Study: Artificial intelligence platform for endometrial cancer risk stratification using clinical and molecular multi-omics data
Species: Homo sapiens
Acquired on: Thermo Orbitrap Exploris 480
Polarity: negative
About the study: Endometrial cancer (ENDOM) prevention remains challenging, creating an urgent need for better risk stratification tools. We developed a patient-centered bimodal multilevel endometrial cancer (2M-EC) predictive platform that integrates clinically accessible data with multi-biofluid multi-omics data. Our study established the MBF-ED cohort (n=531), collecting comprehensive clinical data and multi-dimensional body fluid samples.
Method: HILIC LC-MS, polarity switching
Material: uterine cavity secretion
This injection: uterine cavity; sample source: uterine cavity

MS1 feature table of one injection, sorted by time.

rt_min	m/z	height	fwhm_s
3.39	229.065	3.7e5	15
3.39	518.362	3.0e5	3
3.39	301.159	2.9e5	3
3.40	556.318	2.0e6	10
3.40	134.061	7.8e5	7
3.40	578.302	7.6e5	11
3.40	184.098	6.5e5	8
3.40	148.040	5.5e5	16
3.40	257.060	5.3e5	5
3.40	274.081	4.8e5	7
3.40	171.103	4.2e5	118
3.40	165.077	3.3e5	9
3.40	329.124	3.3e5	4
3.40	498.290	3.2e5	4
3.40	286.050	3.0e5	11
3.40	236.010	3.0e5	3
3.40	257.043	2.7e5	11
3.41	261.055	2.0e6	19
3.41	231.077	1.8e6	8
3.41	227.067	1.0e6	17
3.41	141.980	8.7e5	7
3.41	388.188	8.2e5	7
3.41	180.078	6.1e5	21
3.41	197.943	5.5e5	6
3.41	173.046	5.1e5	7
3.41	943.507	4.1e5	4
3.41	114.934	3.8e5	16
3.41	97.041	3.5e5	26
3.41	193.062	3.5e5	5
3.41	204.034	3.4e5	7
3.42	227.202	5.7e5	36
3.42	713.560	5.6e5	5
3.42	95.934	3.8e5	5
3.42	259.013	3.1e5	6
3.43	321.136	9.0e5	5
3.43	266.024	7.1e5	7
3.43	155.983	6.4e5	19
3.43	146.025	6.3e5	34
3.43	926.575	4.3e5	6
3.43	924.559	3.9e5	5
